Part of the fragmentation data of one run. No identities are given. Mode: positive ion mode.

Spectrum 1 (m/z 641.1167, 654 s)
117.092 = 55%; 175.133 = 46%; 351.225 = 53%; 380.248 = 80%; 389.251 = 70%; 409.269 = 74%; 409.770 = 53%; 438.290 = 100%; 438.793 = 47%; 447.296 = 99%; 467.309 = 82%; 496.333 = 52%; 505.336 = 81%; 563.380 = 55%

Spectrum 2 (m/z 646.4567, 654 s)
174.072 = 42%; 175.134 = 47%; 351.226 = 41%; 380.248 = 71%; 389.253 = 71%; 409.269 = 78%; 438.291 = 76%; 438.792 = 44%; 447.293 = 100%; 467.312 = 66%; 496.333 = 62%; 505.337 = 87%; 563.378 = 72%; 621.422 = 75%

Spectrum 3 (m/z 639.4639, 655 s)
117.091 = 40%; 351.229 = 33%; 380.247 = 59%; 389.253 = 74%; 409.268 = 100%; 438.289 = 67%; 438.791 = 30%; 447.294 = 89%; 467.312 = 62%; 467.810 = 38%; 496.333 = 47%; 505.337 = 49%; 563.381 = 48%; 621.424 = 33%

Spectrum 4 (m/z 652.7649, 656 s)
117.092 = 6%; 174.073 = 7%; 203.093 = 6%; 307.104 = 8%; 337.105 = 100%; 338.109 = 11%; 447.293 = 6%; 481.236 = 6%; 505.337 = 8%; 621.420 = 8%; 648.774 = 10%; 649.112 = 61%; 649.446 = 64%; 649.779 = 21%

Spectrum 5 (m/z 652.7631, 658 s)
174.072 = 7%; 232.117 = 8%; 307.106 = 9%; 337.106 = 100%; 338.111 = 16%; 423.193 = 6%; 447.292 = 8%; 563.379 = 10%; 621.412 = 8%; 648.780 = 13%; 649.107 = 39%; 649.446 = 57%; 649.780 = 19%; 652.769 = 7%

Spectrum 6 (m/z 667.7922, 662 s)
117.093 = 4%; 203.095 = 5%; 232.114 = 3%; 365.136 = 3%; 409.263 = 5%; 409.774 = 4%; 447.294 = 7%; 467.313 = 3%; 496.325 = 4%; 505.335 = 5%; 554.372 = 3%; 563.375 = 4%; 621.416 = 6%; 667.790 = 100%

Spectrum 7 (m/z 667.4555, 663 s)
117.092 = 4%; 175.132 = 3%; 204.091 = 3%; 351.226 = 4%; 380.248 = 5%; 389.249 = 7%; 409.269 = 5%; 438.289 = 5%; 447.293 = 6%; 467.312 = 7%; 505.332 = 5%; 563.381 = 5%; 621.418 = 4%; 667.455 = 100%

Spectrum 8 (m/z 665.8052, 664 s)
117.092 = 38%; 186.125 = 29%; 380.247 = 37%; 389.257 = 36%; 409.269 = 62%; 438.288 = 100%; 447.295 = 61%; 467.316 = 50%; 467.816 = 33%; 496.331 = 59%; 505.341 = 84%; 525.344 = 32%; 563.378 = 37%; 621.417 = 48%

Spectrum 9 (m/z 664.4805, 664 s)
117.092 = 54%; 186.124 = 38%; 380.253 = 39%; 389.254 = 65%; 409.268 = 54%; 438.291 = 100%; 438.791 = 34%; 447.295 = 88%; 448.301 = 34%; 467.313 = 66%; 496.832 = 38%; 505.338 = 66%; 563.377 = 50%; 621.417 = 77%

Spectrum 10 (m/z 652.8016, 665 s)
108.087 = 29%; 115.076 = 12%; 117.092 = 37%; 157.121 = 14%; 166.129 = 20%; 175.134 = 25%; 233.173 = 14%; 337.106 = 100%; 338.110 = 19%; 447.299 = 21%; 505.334 = 17%; 563.377 = 14%; 621.427 = 14%; 649.445 = 19%

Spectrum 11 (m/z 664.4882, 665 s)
117.091 = 47%; 380.247 = 75%; 380.750 = 42%; 389.253 = 68%; 409.269 = 84%; 438.289 = 100%; 438.796 = 40%; 447.291 = 94%; 467.310 = 74%; 496.331 = 47%; 505.337 = 77%; 525.351 = 50%; 563.380 = 57%; 621.423 = 92%

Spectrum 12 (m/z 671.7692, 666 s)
174.074 = 3%; 203.094 = 3%; 286.885 = 4%; 307.103 = 3%; 365.148 = 2%; 447.297 = 3%; 539.283 = 3%; 667.787 = 13%; 668.125 = 100%; 668.460 = 70%; 668.793 = 32%; 669.130 = 9%; 669.436 = 5%; 669.934 = 3%

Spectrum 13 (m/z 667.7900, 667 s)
117.091 = 2%; 175.133 = 2%; 389.254 = 3%; 409.268 = 4%; 438.286 = 4%; 438.795 = 3%; 447.296 = 5%; 467.310 = 3%; 496.331 = 3%; 505.336 = 3%; 525.349 = 2%; 563.380 = 4%; 621.417 = 5%; 667.791 = 100%

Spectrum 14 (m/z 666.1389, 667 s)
175.133 = 47%; 186.125 = 49%; 351.225 = 55%; 380.248 = 51%; 389.252 = 67%; 409.267 = 70%; 438.288 = 73%; 447.294 = 100%; 467.312 = 50%; 467.817 = 70%; 496.331 = 64%; 505.338 = 88%; 563.381 = 85%; 621.422 = 69%

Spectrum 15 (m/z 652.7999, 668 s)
108.087 = 27%; 115.076 = 18%; 117.090 = 36%; 137.107 = 21%; 157.123 = 27%; 166.128 = 16%; 175.135 = 40%; 233.176 = 23%; 337.107 = 100%; 338.110 = 22%; 389.251 = 24%; 447.296 = 23%; 505.342 = 17%; 563.380 = 19%

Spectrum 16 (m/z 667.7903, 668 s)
117.090 = 2%; 313.200 = 2%; 380.248 = 4%; 389.256 = 4%; 409.270 = 5%; 409.769 = 2%; 438.290 = 5%; 447.294 = 4%; 467.311 = 4%; 496.333 = 3%; 505.336 = 4%; 563.383 = 4%; 621.420 = 4%; 667.791 = 100%

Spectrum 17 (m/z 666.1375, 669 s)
117.091 = 58%; 186.126 = 60%; 380.249 = 60%; 389.255 = 54%; 409.268 = 71%; 438.290 = 79%; 447.293 = 100%; 467.313 = 60%; 467.815 = 49%; 496.331 = 65%; 505.336 = 79%; 525.352 = 48%; 563.377 = 77%; 621.421 = 58%

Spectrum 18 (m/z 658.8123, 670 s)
117.092 = 39%; 380.247 = 67%; 389.250 = 75%; 409.269 = 100%; 438.290 = 76%; 438.790 = 41%; 447.294 = 91%; 467.311 = 78%; 467.812 = 43%; 496.332 = 76%; 496.833 = 38%; 505.337 = 71%; 525.350 = 36%; 563.377 = 36%

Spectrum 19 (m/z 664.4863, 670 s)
313.199 = 52%; 380.246 = 66%; 389.253 = 92%; 409.268 = 95%; 438.291 = 91%; 438.792 = 68%; 447.295 = 100%; 467.310 = 97%; 467.815 = 68%; 496.333 = 69%; 496.838 = 51%; 505.336 = 86%; 563.379 = 91%; 621.420 = 96%

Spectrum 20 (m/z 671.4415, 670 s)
232.113 = 2%; 447.295 = 2%; 505.336 = 2%; 563.382 = 2%; 667.451 = 7%; 667.792 = 89%; 668.125 = 100%; 668.459 = 64%; 668.794 = 18%; 669.129 = 8%

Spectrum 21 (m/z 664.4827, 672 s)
117.091 = 50%; 371.239 = 47%; 380.249 = 63%; 389.252 = 73%; 409.270 = 82%; 438.290 = 89%; 438.789 = 43%; 447.294 = 100%; 467.312 = 83%; 496.331 = 54%; 505.338 = 71%; 525.350 = 45%; 563.379 = 66%; 621.418 = 87%

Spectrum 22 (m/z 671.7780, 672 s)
203.095 = 2%; 365.147 = 3%; 621.416 = 2%; 667.453 = 3%; 667.793 = 15%; 668.124 = 100%; 668.460 = 80%; 668.794 = 40%; 669.123 = 10%; 669.461 = 4%

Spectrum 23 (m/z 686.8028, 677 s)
185.116 = 4%; 313.192 = 4%; 337.103 = 4%; 389.254 = 4%; 409.261 = 4%; 438.294 = 9%; 438.790 = 5%; 447.292 = 4%; 505.337 = 6%; 554.376 = 6%; 563.379 = 4%; 612.425 = 4%; 679.462 = 8%; 686.802 = 100%

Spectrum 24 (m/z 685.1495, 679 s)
380.250 = 91%; 389.251 = 60%; 409.774 = 48%; 438.286 = 77%; 438.790 = 50%; 447.291 = 69%; 467.306 = 50%; 467.815 = 75%; 496.330 = 100%; 505.335 = 68%; 563.379 = 50%; 621.413 = 56%; 622.422 = 53%; 679.461 = 79%

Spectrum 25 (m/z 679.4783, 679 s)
337.108 = 38%; 365.137 = 100%; 366.139 = 26%; 380.242 = 13%; 409.265 = 14%; 438.290 = 13%; 467.306 = 11%; 496.336 = 12%; 505.331 = 16%; 621.423 = 11%; 676.787 = 25%; 677.122 = 40%; 677.453 = 26%; 677.792 = 11%

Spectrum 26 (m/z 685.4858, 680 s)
380.248 = 89%; 389.253 = 48%; 409.272 = 54%; 409.770 = 47%; 438.289 = 96%; 438.790 = 55%; 447.297 = 95%; 467.309 = 44%; 467.812 = 55%; 496.330 = 45%; 505.329 = 65%; 525.349 = 59%; 563.380 = 55%; 679.466 = 100%

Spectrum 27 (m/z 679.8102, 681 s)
337.104 = 47%; 365.138 = 100%; 366.140 = 20%; 389.252 = 14%; 409.269 = 17%; 438.287 = 17%; 447.294 = 21%; 467.310 = 18%; 496.330 = 21%; 505.343 = 15%; 621.422 = 15%; 676.786 = 19%; 677.125 = 26%; 677.450 = 21%

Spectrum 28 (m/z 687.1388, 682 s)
117.090 = 3%; 380.245 = 4%; 389.251 = 4%; 409.266 = 5%; 438.290 = 4%; 438.790 = 3%; 447.294 = 6%; 467.313 = 4%; 496.332 = 4%; 505.335 = 4%; 563.382 = 4%; 621.424 = 4%; 679.467 = 4%; 687.138 = 100%

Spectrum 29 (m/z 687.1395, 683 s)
380.245 = 5%; 389.255 = 4%; 409.267 = 6%; 409.771 = 3%; 438.290 = 5%; 438.789 = 4%; 447.295 = 5%; 467.312 = 5%; 496.332 = 6%; 505.335 = 6%; 563.376 = 4%; 621.419 = 5%; 679.459 = 7%; 687.138 = 100%

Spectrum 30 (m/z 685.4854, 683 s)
117.092 = 53%; 380.247 = 54%; 389.255 = 51%; 409.269 = 80%; 438.291 = 89%; 447.294 = 95%; 467.313 = 92%; 467.811 = 50%; 496.331 = 71%; 505.334 = 85%; 525.354 = 64%; 563.377 = 56%; 621.421 = 58%; 679.458 = 100%

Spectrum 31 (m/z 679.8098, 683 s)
117.091 = 24%; 337.106 = 40%; 365.137 = 100%; 366.140 = 21%; 389.252 = 21%; 409.271 = 23%; 438.288 = 33%; 447.292 = 34%; 467.309 = 27%; 496.333 = 23%; 505.335 = 25%; 563.374 = 19%; 621.417 = 21%; 677.454 = 22%

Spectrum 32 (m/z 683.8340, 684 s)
175.134 = 47%; 380.245 = 63%; 389.251 = 94%; 409.269 = 99%; 409.769 = 46%; 438.291 = 100%; 447.294 = 82%; 467.310 = 81%; 496.331 = 74%; 496.834 = 51%; 505.334 = 72%; 563.380 = 61%; 621.415 = 85%; 679.459 = 62%

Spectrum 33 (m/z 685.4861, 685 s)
117.090 = 35%; 380.249 = 66%; 389.253 = 61%; 409.264 = 54%; 438.290 = 80%; 438.792 = 38%; 447.294 = 64%; 467.311 = 58%; 467.814 = 35%; 496.331 = 59%; 505.335 = 64%; 563.378 = 71%; 621.418 = 75%; 679.462 = 100%

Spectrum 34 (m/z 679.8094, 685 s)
117.091 = 29%; 175.135 = 28%; 337.107 = 60%; 365.137 = 100%; 380.245 = 30%; 389.251 = 41%; 409.269 = 40%; 438.293 = 37%; 447.295 = 44%; 467.310 = 41%; 496.331 = 44%; 505.337 = 39%; 525.353 = 38%; 563.382 = 30%

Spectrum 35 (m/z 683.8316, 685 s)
117.091 = 44%; 175.134 = 41%; 380.247 = 61%; 389.251 = 50%; 409.269 = 100%; 438.289 = 85%; 438.791 = 44%; 447.295 = 91%; 467.310 = 68%; 496.333 = 63%; 505.336 = 58%; 563.378 = 63%; 621.424 = 73%; 679.465 = 78%

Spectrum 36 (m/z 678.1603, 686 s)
175.133 = 28%; 337.104 = 50%; 365.138 = 100%; 366.138 = 23%; 380.247 = 31%; 389.252 = 23%; 409.269 = 38%; 438.289 = 38%; 438.792 = 21%; 447.294 = 38%; 467.310 = 39%; 467.811 = 26%; 496.331 = 32%; 563.379 = 21%

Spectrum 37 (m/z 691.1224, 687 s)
175.070 = 2%; 621.417 = 2%; 679.463 = 3%; 687.141 = 14%; 687.472 = 100%; 687.805 = 66%; 688.051 = 2%; 688.142 = 36%; 688.474 = 13%; 688.812 = 3%

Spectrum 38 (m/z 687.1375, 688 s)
380.247 = 4%; 389.251 = 5%; 409.268 = 5%; 438.288 = 6%; 438.793 = 3%; 447.294 = 5%; 467.311 = 6%; 467.814 = 3%; 496.332 = 4%; 505.337 = 4%; 563.380 = 4%; 621.420 = 5%; 679.463 = 6%; 687.137 = 100%

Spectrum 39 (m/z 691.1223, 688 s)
174.075 = 2%; 203.096 = 2%; 305.086 = 2%; 307.106 = 2%; 365.152 = 3%; 563.383 = 2%; 621.420 = 2%; 679.459 = 2%; 687.137 = 13%; 687.472 = 100%; 687.806 = 67%; 688.141 = 34%; 688.472 = 12%; 688.803 = 4%

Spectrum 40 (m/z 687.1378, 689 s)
380.246 = 5%; 389.253 = 5%; 409.268 = 6%; 438.287 = 5%; 438.791 = 3%; 447.294 = 6%; 467.312 = 6%; 496.331 = 4%; 496.834 = 3%; 505.336 = 4%; 563.379 = 5%; 621.418 = 4%; 679.462 = 5%; 687.137 = 100%

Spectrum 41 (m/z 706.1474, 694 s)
117.090 = 7%; 365.135 = 100%; 366.136 = 19%; 371.234 = 6%; 438.295 = 12%; 447.298 = 16%; 525.342 = 6%; 563.381 = 6%; 583.902 = 6%; 670.464 = 6%; 679.453 = 8%; 686.798 = 7%; 687.139 = 6%; 706.149 = 97%

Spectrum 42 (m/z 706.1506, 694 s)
117.091 = 6%; 365.137 = 100%; 366.138 = 19%; 409.273 = 7%; 409.769 = 5%; 429.283 = 5%; 438.292 = 10%; 447.291 = 7%; 496.844 = 5%; 563.383 = 6%; 621.408 = 6%; 679.458 = 5%; 680.466 = 6%; 706.148 = 98%

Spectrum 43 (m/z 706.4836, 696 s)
365.136 = 64%; 366.142 = 7%; 380.244 = 6%; 409.268 = 12%; 438.290 = 9%; 447.295 = 7%; 467.308 = 7%; 496.328 = 6%; 505.338 = 5%; 525.351 = 7%; 554.372 = 5%; 621.416 = 6%; 679.470 = 5%; 706.483 = 100%

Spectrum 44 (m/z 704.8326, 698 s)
365.139 = 100%; 366.140 = 27%; 380.244 = 23%; 389.255 = 27%; 409.266 = 42%; 409.768 = 17%; 438.287 = 32%; 447.294 = 26%; 467.313 = 22%; 505.339 = 20%; 554.375 = 18%; 563.374 = 34%; 621.417 = 24%; 679.463 = 41%

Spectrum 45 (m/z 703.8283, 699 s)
115.076 = 21%; 175.135 = 27%; 365.138 = 100%; 380.248 = 22%; 389.255 = 22%; 409.270 = 34%; 438.291 = 31%; 447.295 = 25%; 467.308 = 33%; 496.332 = 27%; 525.353 = 25%; 563.383 = 24%; 621.418 = 34%; 679.460 = 27%

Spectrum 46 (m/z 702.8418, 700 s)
365.137 = 95%; 389.251 = 67%; 409.264 = 75%; 438.289 = 83%; 438.792 = 75%; 447.296 = 67%; 467.309 = 100%; 467.815 = 58%; 496.330 = 91%; 505.338 = 63%; 525.349 = 73%; 563.380 = 61%; 621.417 = 63%; 679.463 = 73%

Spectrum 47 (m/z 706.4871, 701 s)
365.138 = 14%; 380.246 = 4%; 389.253 = 6%; 409.268 = 6%; 438.289 = 7%; 447.295 = 7%; 467.310 = 6%; 496.332 = 4%; 505.336 = 6%; 525.354 = 5%; 563.375 = 5%; 621.417 = 4%; 679.460 = 5%; 706.484 = 100%

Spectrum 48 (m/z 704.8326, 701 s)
186.125 = 36%; 365.138 = 100%; 380.246 = 34%; 389.253 = 52%; 409.268 = 55%; 438.289 = 51%; 447.293 = 41%; 467.313 = 53%; 496.329 = 46%; 505.339 = 39%; 554.375 = 30%; 563.376 = 32%; 621.421 = 41%; 679.460 = 50%

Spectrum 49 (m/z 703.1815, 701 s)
175.134 = 59%; 365.137 = 100%; 380.247 = 83%; 389.253 = 51%; 409.267 = 86%; 438.289 = 77%; 438.790 = 46%; 447.293 = 67%; 467.312 = 95%; 496.331 = 68%; 505.333 = 55%; 563.376 = 70%; 621.420 = 72%; 679.456 = 79%

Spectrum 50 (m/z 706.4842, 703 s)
351.227 = 4%; 365.136 = 8%; 380.249 = 4%; 389.254 = 4%; 409.267 = 6%; 409.773 = 4%; 438.290 = 8%; 447.294 = 4%; 467.314 = 4%; 496.330 = 5%; 563.376 = 3%; 621.423 = 6%; 679.458 = 5%; 706.484 = 100%

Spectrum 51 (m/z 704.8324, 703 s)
117.092 = 47%; 365.137 = 100%; 389.253 = 44%; 409.268 = 47%; 438.290 = 58%; 438.790 = 39%; 447.294 = 67%; 467.310 = 59%; 496.327 = 47%; 505.334 = 48%; 525.350 = 51%; 563.380 = 55%; 621.422 = 45%; 679.463 = 68%

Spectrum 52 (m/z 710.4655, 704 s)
365.138 = 22%; 366.137 = 4%; 706.146 = 3%; 706.482 = 20%; 706.734 = 3%; 706.820 = 100%; 707.153 = 72%; 707.488 = 31%; 707.822 = 12%; 708.162 = 3%

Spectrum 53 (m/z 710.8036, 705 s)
157.124 = 3%; 203.091 = 3%; 307.103 = 3%; 365.137 = 26%; 366.137 = 5%; 621.427 = 3%; 679.470 = 3%; 706.148 = 3%; 706.486 = 4%; 706.823 = 22%; 707.152 = 100%; 707.488 = 54%; 707.822 = 21%; 708.156 = 4%

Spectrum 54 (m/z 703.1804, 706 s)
117.093 = 68%; 365.137 = 57%; 380.248 = 62%; 389.252 = 66%; 409.269 = 84%; 438.290 = 100%; 447.295 = 77%; 467.310 = 93%; 467.811 = 56%; 496.330 = 68%; 525.351 = 56%; 563.378 = 74%; 621.424 = 74%; 679.463 = 73%

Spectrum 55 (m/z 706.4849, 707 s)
365.136 = 6%; 380.245 = 4%; 389.254 = 4%; 409.268 = 6%; 438.289 = 5%; 447.294 = 5%; 467.311 = 6%; 496.333 = 4%; 505.336 = 4%; 525.352 = 3%; 554.375 = 3%; 563.380 = 3%; 679.464 = 5%; 706.485 = 100%

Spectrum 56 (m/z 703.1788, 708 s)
351.226 = 47%; 380.246 = 64%; 389.251 = 64%; 409.268 = 85%; 409.770 = 41%; 438.290 = 87%; 438.789 = 50%; 447.294 = 86%; 467.309 = 100%; 496.332 = 73%; 505.336 = 66%; 525.353 = 71%; 621.419 = 72%; 679.462 = 79%

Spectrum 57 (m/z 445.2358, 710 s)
179.068 = 9%; 259.035 = 6%; 315.098 = 12%; 389.164 = 5%; 399.233 = 7%; 443.336 = 100%; 445.239 = 60%

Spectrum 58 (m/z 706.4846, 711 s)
365.138 = 5%; 380.247 = 3%; 389.251 = 3%; 409.266 = 4%; 438.288 = 6%; 447.294 = 5%; 467.311 = 6%; 496.331 = 4%; 496.831 = 3%; 505.336 = 3%; 525.351 = 3%; 621.419 = 3%; 679.463 = 4%; 706.484 = 100%

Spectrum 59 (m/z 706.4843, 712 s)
365.137 = 5%; 380.247 = 3%; 389.254 = 4%; 409.268 = 5%; 438.288 = 6%; 447.293 = 3%; 467.311 = 5%; 496.329 = 4%; 505.336 = 4%; 554.375 = 3%; 563.378 = 3%; 621.417 = 4%; 679.460 = 4%; 706.484 = 100%

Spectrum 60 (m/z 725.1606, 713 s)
117.086 = 9%; 175.133 = 8%; 380.253 = 9%; 409.275 = 8%; 409.777 = 9%; 437.786 = 11%; 438.788 = 11%; 679.467 = 9%; 706.155 = 13%; 706.816 = 13%; 725.155 = 100%

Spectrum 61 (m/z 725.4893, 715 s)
365.143 = 5%; 380.254 = 9%; 409.268 = 7%; 423.263 = 5%; 496.327 = 6%; 505.333 = 5%; 603.400 = 6%; 611.410 = 6%; 679.475 = 8%; 706.474 = 6%; 725.490 = 100%

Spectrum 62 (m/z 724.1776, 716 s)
175.136 = 58%; 380.248 = 58%; 408.260 = 49%; 409.271 = 100%; 438.289 = 76%; 447.295 = 61%; 467.319 = 94%; 505.328 = 61%; 525.350 = 86%; 525.859 = 61%; 554.361 = 56%; 677.443 = 62%; 679.457 = 96%; 706.479 = 98%

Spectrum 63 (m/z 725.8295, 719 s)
117.092 = 4%; 351.225 = 3%; 380.246 = 4%; 389.249 = 4%; 438.292 = 6%; 447.301 = 3%; 467.307 = 6%; 496.838 = 4%; 525.353 = 3%; 554.374 = 3%; 563.378 = 4%; 621.417 = 3%; 679.454 = 3%; 725.832 = 100%

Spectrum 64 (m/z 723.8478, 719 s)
117.091 = 46%; 186.125 = 47%; 409.273 = 76%; 438.284 = 87%; 447.295 = 54%; 467.306 = 91%; 467.808 = 64%; 496.333 = 100%; 496.835 = 79%; 525.342 = 66%; 554.374 = 52%; 554.876 = 52%; 583.392 = 55%; 621.422 = 69%

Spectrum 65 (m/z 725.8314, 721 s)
380.243 = 3%; 409.261 = 4%; 438.294 = 4%; 438.796 = 3%; 447.294 = 3%; 467.312 = 4%; 467.812 = 3%; 496.327 = 3%; 496.834 = 4%; 525.351 = 3%; 563.378 = 3%; 621.418 = 3%; 679.458 = 4%; 725.831 = 100%

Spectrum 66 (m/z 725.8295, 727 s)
371.243 = 1%; 380.250 = 2%; 409.264 = 2%; 438.288 = 2%; 438.791 = 2%; 447.295 = 2%; 467.312 = 2%; 467.814 = 1%; 496.323 = 2%; 496.829 = 1%; 525.346 = 1%; 563.379 = 1%; 679.467 = 1%; 725.831 = 100%

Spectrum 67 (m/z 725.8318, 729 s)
380.243 = 1%; 389.243 = 1%; 409.271 = 1%; 438.285 = 2%; 438.790 = 1%; 447.292 = 1%; 467.810 = 1%; 496.331 = 1%; 496.836 = 1%; 525.354 = 1%; 563.375 = 1%; 679.454 = 1%; 706.484 = 1%; 725.830 = 100%

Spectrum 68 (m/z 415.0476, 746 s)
105.033 = 26%; 106.037 = 4%; 149.060 = 100%; 150.062 = 13%; 150.984 = 11%; 168.997 = 4%; 194.973 = 4%; 195.009 = 7%; 212.983 = 10%; 230.995 = 4%; 239.000 = 21%; 257.009 = 4%; 265.015 = 6%; 283.027 = 22%

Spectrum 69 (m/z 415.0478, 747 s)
105.034 = 29%; 149.060 = 100%; 150.063 = 10%; 150.983 = 10%; 168.996 = 4%; 177.003 = 4%; 194.977 = 4%; 195.010 = 10%; 212.984 = 12%; 230.996 = 5%; 239.001 = 20%; 265.017 = 3%; 283.024 = 23%; 284.027 = 4%

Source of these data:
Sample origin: Homo sapiens
MS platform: maXis
Preparation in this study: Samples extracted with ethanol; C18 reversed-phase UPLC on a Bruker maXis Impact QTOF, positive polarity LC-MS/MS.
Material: skin swab
Clinical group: healthy late preterm infant
Method: C18 RP-UPLC maXis Impact positive mode
